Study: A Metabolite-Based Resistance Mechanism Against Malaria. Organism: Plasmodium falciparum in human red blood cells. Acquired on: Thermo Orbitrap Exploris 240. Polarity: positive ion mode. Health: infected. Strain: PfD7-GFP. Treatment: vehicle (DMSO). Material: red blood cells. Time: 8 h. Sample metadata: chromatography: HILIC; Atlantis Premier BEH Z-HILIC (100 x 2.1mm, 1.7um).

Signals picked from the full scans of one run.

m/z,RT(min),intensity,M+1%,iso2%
504.1228,12.09,2.1e5,20,-
841.3327,12.09,1.0e5,-,-
526.1047,12.09,8.0e4,-,-
890.5867,12.09,6.1e4,-,-
194.0322,12.09,6.0e4,-,-
110.0710,12.11,5.5e5,7,-
178.0583,12.11,3.4e5,9,-
115.0878,12.11,3.1e5,-,-
619.3522,12.11,3.1e5,-,-
157.0734,12.11,1.8e5,-,-
890.7632,12.11,1.2e5,-,-
890.7044,12.11,9.3e4,-,-
841.4440,12.11,6.8e4,-,-
240.0287,12.11,6.1e4,-,-
258.0014,12.12,2.3e5,9,39
274.1029,12.12,1.5e5,-,-
161.0932,12.12,1.3e5,-,-
184.0784,12.12,7.4e4,-,-
200.0402,12.12,7.1e4,-,-
254.9932,12.14,4.4e5,6,-
306.1290,12.14,1.2e5,-,-
841.1099,12.14,9.7e4,-,-
156.0795,12.14,8.7e4,-,-
620.0207,12.14,8.4e4,-,-
206.0245,12.14,7.6e4,-,-
113.1071,12.15,3.5e5,-,-
490.2498,12.15,2.7e5,20,-
348.1394,12.15,9.4e4,-,-
261.0133,12.15,8.8e4,-,-
211.0034,12.15,6.3e4,-,-
111.0550,12.17,1.4e5,-,-
189.1526,12.17,9.4e4,-,-
189.1537,12.20,1.6e5,-,-
189.1549,12.20,1.3e5,-,-
90.0911,12.20,1.1e5,-,-
73.7909,12.20,9.6e4,-,-
190.1651,12.20,8.0e4,-,-
167.0124,12.22,3.2e5,-,-
189.1629,12.22,2.3e5,-,-
189.1662,12.22,1.2e5,-,-
191.0658,12.22,8.3e4,-,-
191.1660,12.22,7.7e4,-,-
841.1648,12.25,1.8e5,-,-
157.1332,12.25,1.0e5,-,-
574.0933,12.25,9.4e4,-,-
73.7910,12.26,4.3e5,-,-
130.0860,12.26,2.0e5,-,-
190.1567,12.26,1.4e5,-,-
97.0757,12.26,8.3e4,-,-
841.5560,12.28,1.5e5,-,-
763.0315,12.29,1.4e5,-,-
891.0585,12.29,1.3e5,-,-
797.1054,12.31,2.3e5,-,-
841.5003,12.31,1.5e5,-,-
383.1489,12.31,1.4e5,-,-
375.1979,12.31,1.3e5,-,-
796.9479,12.31,1.2e5,-,-
683.0885,12.31,1.1e5,56,-
287.0802,12.31,9.0e4,-,-
161.0932,12.31,8.0e4,-,-
344.2272,12.31,7.7e4,-,-
852.4727,12.31,7.1e4,-,-
172.0713,12.31,6.6e4,-,-
765.0418,12.31,6.4e4,-,-
388.2534,12.31,5.9e4,-,-
332.5612,12.32,4.1e5,26,-
73.9025,12.32,2.9e5,-,-
335.0633,12.32,2.3e5,12,-
239.1056,12.32,2.3e5,-,-
890.9403,12.32,1.4e5,-,-
170.1172,12.32,1.4e5,-,-
890.5880,12.32,1.2e5,-,-
702.0712,12.32,1.2e5,24,-
656.8814,12.32,1.2e5,-,-
184.0730,12.32,1.2e5,-,-
425.1958,12.32,1.1e5,-,-
188.1277,12.32,1.0e5,-,-
542.0674,12.32,7.8e4,-,-
757.3513,12.32,7.3e4,-,-
156.0729,12.32,6.7e4,-,-
156.0805,12.32,6.3e4,-,-
166.0302,12.32,5.8e4,-,-
890.7639,12.34,2.2e5,-,-
841.2772,12.34,1.8e5,-,-
292.0575,12.34,1.4e5,-,-
841.1104,12.34,1.1e5,168,-
797.2635,12.34,1.0e5,-,-
890.5284,12.34,9.0e4,-,-
665.1329,12.34,8.8e4,-,-
168.0685,12.34,8.3e4,-,-
690.5704,12.34,7.2e4,65,-
838.8832,12.34,6.2e4,-,-
841.3887,12.35,2.4e5,-,-
306.1290,12.35,2.4e5,-,-
657.3722,12.35,2.2e5,79,-
764.0393,12.35,1.8e5,-,-
841.2221,12.35,1.4e5,-,-
199.1801,12.35,1.4e5,-,-
796.8406,12.35,8.9e4,-,-
840.9990,12.35,8.5e4,192,-
720.0347,12.35,8.3e4,-,-
124.0520,12.35,6.5e4,-,-
717.0258,12.35,5.8e4,-,-
586.8381,12.37,4.7e5,11,-
687.1003,12.37,1.5e5,29,-
136.0615,12.37,1.3e5,-,-
247.0934,12.37,8.7e4,-,-
274.1869,12.37,8.1e4,-,-
205.0815,12.37,7.4e4,-,-
194.1171,12.39,3.4e5,-,-
797.1582,12.39,1.6e5,-,-
890.8231,12.39,1.5e5,-,-
360.2235,12.39,1.4e5,-,-
205.1543,12.39,1.4e5,-,-
253.0814,12.39,1.3e5,-,-
664.1447,12.39,1.3e5,-,-
234.0869,12.39,9.5e4,-,-
708.0788,12.39,6.8e4,-,-
522.2018,12.40,1.5e5,21,-
263.0522,12.40,1.1e5,-,-
494.8107,12.42,2.6e5,-,-
303.8832,12.42,1.4e5,-,-
621.8548,12.42,1.2e5,32,-
470.8108,12.42,8.4e4,-,-
278.0800,12.45,5.1e5,10,-
102.1274,12.45,2.6e5,-,-
194.1172,12.46,3.5e5,-,-
587.3395,12.46,1.8e5,-,-
890.7046,12.46,1.3e5,-,-
622.3564,12.46,1.0e5,40,-
841.0543,12.46,8.8e4,-,-
890.9994,12.46,8.0e4,-,-
757.3006,12.46,7.3e4,-,-
841.1666,12.48,2.2e5,-,-
797.2110,12.48,2.2e5,-,-
797.1058,12.48,1.7e5,-,-
298.1504,12.48,7.5e4,-,-
371.0356,12.53,7.9e4,-,-
184.9851,12.54,4.8e5,-,-
167.0124,12.54,3.8e5,-,-
841.1105,12.56,1.4e5,-,-
843.5549,12.56,5.8e4,-,-
890.9408,12.57,1.1e5,-,-
890.8818,12.59,1.5e5,-,-
757.1508,12.59,6.3e4,-,-
274.1029,12.60,1.4e5,-,-
796.9473,12.60,7.5e4,-,-
130.1587,12.62,2.7e5,-,-
890.4683,12.62,7.2e4,-,-
227.1135,12.62,5.9e4,-,-
74.0948,12.65,1.2e5,-,-
360.2235,12.66,1.0e5,-,-
298.1005,12.66,6.7e4,-,-
890.6462,12.68,1.4e5,-,-
276.1185,12.70,5.6e5,10,-
191.0659,12.71,1.6e5,-,-
841.3329,12.74,2.8e5,-,-
890.5876,12.74,1.2e5,-,-
841.4998,12.74,1.2e5,-,-
797.0006,12.74,1.2e5,-,-
797.3169,12.74,1.0e5,-,-
890.7643,12.76,1.2e5,-,-
890.4691,12.76,1.0e5,-,-
757.3511,12.76,9.5e4,-,-
797.0530,12.77,1.3e5,-,-
725.4001,12.77,9.7e4,33,-
797.3692,12.77,6.5e4,-,-
487.2684,12.77,6.0e4,-,-
890.7051,12.80,1.7e5,-,-
890.8231,12.80,1.7e5,-,-
494.8107,12.80,1.4e5,-,-
243.1573,12.80,1.1e5,25,-
213.0900,12.80,1.0e5,-,-
223.6337,12.80,6.4e4,-,-
757.2504,12.80,6.1e4,-,-
303.8832,12.82,1.0e5,-,-
725.9016,12.82,8.5e4,-,-
263.0869,12.84,7.0e4,-,-
757.4011,12.85,7.3e4,-,-
190.9790,12.85,6.7e4,-,-
484.2813,12.85,6.1e4,47,-
114.0547,12.88,1.0e5,-,-
796.9478,12.91,9.5e4,-,-
219.1335,12.91,7.5e4,-,-
194.1172,12.94,3.8e5,-,-
375.3210,12.94,1.8e5,-,-
314.0912,12.96,2.0e5,15,-
233.1856,12.96,5.8e4,-,-
298.0963,12.97,1.2e5,-,-
312.0756,12.97,7.3e4,-,-
614.3461,12.99,1.9e5,98,-
797.0528,12.99,1.4e5,-,-
221.0765,12.99,6.5e4,-,-
332.8842,12.99,6.2e4,-,-
118.0860,13.01,4.6e5,-,-
142.0261,13.01,3.7e5,-,-
461.2711,13.01,1.9e5,18,-
495.1008,13.01,1.7e5,15,-
430.8610,13.01,1.1e5,-,-
344.0652,13.01,1.1e5,-,-
260.0525,13.01,9.5e4,-,-
70.0650,13.02,2.8e5,-,-
891.0579,13.02,8.4e4,-,-
757.3510,13.02,6.0e4,-,-
841.2778,13.04,1.7e5,-,-
757.3001,13.04,1.1e5,-,-
797.2640,13.05,1.1e5,-,-
852.4719,13.05,1.0e5,-,-
841.1662,13.07,1.3e5,-,-
647.2300,13.07,1.0e5,-,-
175.1104,13.07,1.0e5,-,-
802.1562,13.07,6.5e4,-,-
896.4680,13.07,6.2e4,-,-
890.8817,13.08,1.6e5,-,-
841.1115,13.08,1.2e5,97,-
615.0146,13.08,1.1e5,-,-
757.1492,13.08,9.5e4,-,-
852.3053,13.08,9.2e4,53,-
309.2266,13.08,6.3e4,-,-
615.3488,13.08,6.1e4,-,-
70.0650,13.10,5.2e5,-,-
116.0704,13.10,4.1e5,-,-
197.1005,13.10,3.6e5,7,-
158.0921,13.10,3.6e5,-,-
180.1353,13.10,2.8e5,-,-
295.0772,13.10,2.7e5,-,-
447.2066,13.10,2.6e5,-,-
129.1132,13.10,2.5e5,-,-
841.2221,13.10,2.4e5,82,-
112.0867,13.10,2.2e5,-,-
157.1081,13.10,1.8e5,-,-
355.2501,13.10,1.6e5,-,-
890.6461,13.10,1.2e5,-,-
797.1052,13.10,1.2e5,-,-
182.1358,13.10,1.1e5,-,-
759.4508,13.10,1.0e5,-,-
757.0992,13.10,1.0e5,-,-
757.5514,13.10,9.5e4,-,-
757.5001,13.10,9.5e4,-,-
852.1383,13.10,9.3e4,-,-
796.8947,13.10,8.8e4,-,-
621.3175,13.10,6.4e4,-,-
261.1304,13.10,6.0e4,-,-
523.1649,13.10,5.8e4,-,-
130.0972,13.11,4.1e5,6,-
841.5002,13.11,1.7e5,-,-
890.9992,13.11,1.0e5,-,-
567.1651,13.11,9.2e4,-,-
841.0541,13.11,7.6e4,-,-
98.0598,13.11,6.9e4,-,-
469.1885,13.11,6.4e4,-,-
329.0149,13.11,5.9e4,-,-
375.2231,13.13,1.2e5,-,-
188.1152,13.13,1.1e5,-,-
213.0744,13.13,8.1e4,-,-
779.5172,13.13,8.0e4,-,-
796.8416,13.13,7.5e4,-,-
857.5685,13.13,5.9e4,-,-
545.1834,13.13,5.8e4,-,-
127.0976,13.14,3.1e5,-,-
796.9466,13.14,1.3e5,-,-
757.3009,13.14,1.2e5,-,-
145.1081,13.14,9.1e4,-,-
393.3384,13.14,6.9e4,-,-
857.2669,13.14,6.7e4,-,-
273.1382,13.14,6.5e4,-,-
604.9722,13.14,5.8e4,-,-
471.1031,13.14,5.8e4,-,-
510.1584,13.16,8.7e4,-,-
188.1753,13.18,8.9e4,-,-
194.1172,13.19,4.1e5,-,-
188.9573,13.19,1.0e5,-,-
190.9569,13.19,8.2e4,-,-
430.8610,13.22,1.7e5,-,-
248.0873,13.22,9.1e4,-,-
332.8842,13.22,7.7e4,-,-
293.9068,13.22,7.1e4,-,-
391.8836,13.22,5.8e4,-,-
249.0713,13.25,1.5e5,-,-
236.9566,13.25,8.8e4,-,-
308.0637,13.27,1.6e5,-,-
215.6180,13.27,1.1e5,-,-
275.9340,13.27,6.9e4,-,-
430.2289,13.28,1.2e5,21,-
373.9108,13.28,8.4e4,-,-
358.2078,13.30,5.7e4,-,-
358.0292,13.31,1.2e5,-,-
89.0973,13.38,1.9e5,-,-
485.1982,13.39,3.5e5,22,-
169.0944,13.39,1.5e5,-,-
779.6079,13.39,6.7e4,-,-
129.1020,13.41,1.1e5,-,-
482.1525,13.41,1.1e5,22,-
148.1096,13.41,6.6e4,-,-
136.1061,13.42,1.5e5,-,-
797.3165,13.44,8.4e4,-,-
502.2498,13.44,5.9e4,-,-
251.6286,13.45,7.0e4,-,-
86.0962,13.48,2.5e5,-,-
262.1393,13.48,1.1e5,-,-
147.1100,13.48,8.3e4,-,-
123.0550,13.50,5.6e5,-,-
103.1227,13.50,2.2e5,-,-
194.1171,13.53,4.1e5,-,-
840.9987,13.53,6.1e4,-,-
205.1179,13.55,1.7e5,-,-
364.0646,13.58,1.2e5,-,-
349.2075,13.59,1.3e5,-,-
337.1712,13.64,2.6e5,16,-
218.9838,13.65,9.6e4,-,-
721.1923,13.65,6.3e4,-,-
261.0366,13.67,6.6e4,-,-
191.1023,13.69,1.0e5,-,-
243.0260,13.69,6.3e4,-,-
273.0366,13.69,6.1e4,-,-
374.3007,13.70,7.9e4,-,-
351.2054,13.72,4.1e5,16,-
797.1578,13.72,2.0e5,-,-
757.2013,13.72,7.8e4,-,-
133.0996,13.73,1.2e5,-,-
415.2292,13.73,7.2e4,-,-
174.1597,13.73,7.0e4,-,-
851.9708,13.73,5.9e4,-,-
373.0142,13.73,5.9e4,-,-
80.0492,13.73,5.7e4,-,-
840.9986,13.75,1.1e5,-,-
759.3515,13.75,8.0e4,-,-
138.1137,13.75,6.9e4,-,-
483.1218,13.76,9.0e4,-,-
321.1061,13.76,6.7e4,-,-
129.1384,13.78,2.7e5,-,-
185.0763,13.78,1.9e5,-,-
134.0939,13.78,1.3e5,-,-
757.1010,13.78,1.1e5,-,-
357.2161,13.78,9.9e4,-,-
203.2226,13.78,8.3e4,-,-
232.0137,13.78,7.4e4,-,-
235.0219,13.78,6.4e4,-,-
721.0958,13.78,6.3e4,-,-
265.1866,13.78,6.3e4,-,-
401.1101,13.78,5.9e4,-,-
155.0788,13.78,5.7e4,-,-
841.0549,13.79,1.8e5,-,-
147.1619,13.79,1.6e5,-,-
891.0587,13.79,9.1e4,-,-
112.1118,13.79,7.8e4,-,-
721.3342,13.79,7.8e4,-,-
893.0559,13.79,7.1e4,-,-
843.6099,13.79,6.4e4,-,-
194.1172,13.81,3.1e5,-,-
843.4982,13.81,6.7e4,-,-
799.5279,13.81,5.8e4,-,-
799.4215,13.87,6.4e4,-,-
206.0548,13.89,7.6e4,-,-
347.1667,13.92,8.9e4,-,-
335.1919,13.98,1.9e5,15,-
542.2194,14.01,6.0e4,-,-
324.0584,14.02,1.8e5,-,-
891.0582,14.02,1.4e5,-,-
469.0485,14.02,7.0e4,-,-
842.1653,14.06,6.2e4,-,-
797.8932,14.10,5.9e4,-,-
846.9414,14.12,6.8e4,-,-
894.1139,14.13,8.0e4,-,-
630.0695,14.13,7.9e4,-,-
608.0876,14.15,4.1e5,19,-
625.1141,14.15,6.9e4,-,-
204.0861,14.15,6.8e4,-,-
838.2194,14.16,5.8e4,-,-
291.1293,14.18,6.3e4,-,-
797.5803,14.18,5.8e4,-,-
319.1605,14.21,2.2e5,16,-
759.5004,14.23,1.5e5,-,-
794.7873,14.23,9.1e4,-,-
844.6062,14.24,7.3e4,-,-
841.8882,14.24,6.1e4,86,-
797.4745,14.26,2.2e5,-,-
890.3507,14.26,1.5e5,-,-
842.0545,14.26,1.2e5,-,-
844.3278,14.26,1.2e5,-,-
857.4679,14.26,1.0e5,-,-
892.3499,14.26,8.7e4,-,-
799.9439,14.26,7.7e4,-,-
805.5295,14.26,7.6e4,-,-
794.2072,14.26,7.5e4,-,-
838.1636,14.26,7.4e4,-,-
891.5844,14.26,7.1e4,-,-
838.7748,14.27,1.4e5,-,-
262.1392,14.27,1.1e5,-,-
841.8330,14.27,6.2e4,146,-
375.3210,14.29,1.3e5,-,-
779.4259,14.29,1.3e5,-,-
846.6642,14.29,9.9e4,-,-
759.5513,14.29,8.2e4,-,-
846.5523,14.29,7.8e4,-,-
841.9996,14.29,7.4e4,-,-
441.1099,14.29,7.2e4,-,-
839.2761,14.29,6.7e4,-,-
794.6828,14.29,6.7e4,-,-
800.3135,14.29,6.1e4,-,-
